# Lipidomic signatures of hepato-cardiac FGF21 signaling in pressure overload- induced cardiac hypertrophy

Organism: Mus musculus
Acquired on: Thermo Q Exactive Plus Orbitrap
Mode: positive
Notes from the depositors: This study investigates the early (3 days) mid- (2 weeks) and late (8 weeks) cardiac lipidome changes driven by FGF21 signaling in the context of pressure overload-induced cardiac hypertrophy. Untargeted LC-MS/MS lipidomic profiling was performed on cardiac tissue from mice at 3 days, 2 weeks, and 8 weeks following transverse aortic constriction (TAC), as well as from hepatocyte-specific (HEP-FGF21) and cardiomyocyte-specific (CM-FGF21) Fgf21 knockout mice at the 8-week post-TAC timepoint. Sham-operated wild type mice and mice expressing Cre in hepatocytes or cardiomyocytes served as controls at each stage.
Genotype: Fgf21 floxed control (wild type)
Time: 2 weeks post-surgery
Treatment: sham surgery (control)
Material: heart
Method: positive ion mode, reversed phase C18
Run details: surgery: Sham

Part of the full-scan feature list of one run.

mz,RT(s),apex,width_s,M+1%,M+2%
738.5795,403,2.2e5,10,-,-
297.2417,403,9.0e4,10,-,-
341.3041,406,1.1e6,9,29,-
645.5442,406,7.7e5,8,-,-
974.6671,406,4.9e5,7,64,-
988.6831,406,4.6e5,9,72,-
583.3233,406,4.4e5,7,-,-
1496.0650,406,4.3e5,15,65,-
361.2726,406,4.0e5,9,-,-
805.5946,406,3.4e5,12,-,-
603.2925,406,3.1e5,9,-,-
958.6301,406,2.8e5,8,-,-
269.2257,406,2.0e5,8,-,-
514.5340,406,1.6e5,24,-,-
840.6205,408,1.1e6,12,57,-
623.4783,408,9.6e5,8,49,-
840.5722,408,8.3e5,10,51,-
778.5381,408,6.3e5,11,31,-
798.5401,408,4.9e5,10,-,-
797.5860,408,4.0e5,15,-,-
872.6803,408,3.1e5,8,-,-
193.3662,410,1.1e6,10,-,-
195.7667,410,8.4e5,10,-,-
193.3636,410,7.8e5,8,-,-
193.4893,410,7.0e5,8,-,-
195.7641,410,5.3e5,8,-,-
781.8467,410,4.3e5,10,-,-
193.4869,410,3.7e5,10,-,-
191.2555,410,3.2e5,8,-,-
899.6474,410,3.0e5,12,-,-
193.6167,410,3.0e5,6,-,-
193.6125,410,2.1e5,8,-,-
344.2271,410,1.6e5,35,-,-
851.6253,412,2.1e6,10,50,-
930.6045,412,2.0e6,10,60,-
865.6415,412,1.3e6,12,54,-
193.4936,412,5.4e5,10,-,-
193.4912,412,4.5e5,7,-,-
763.8292,412,3.0e5,8,-,-
879.6565,412,3.0e5,9,-,-
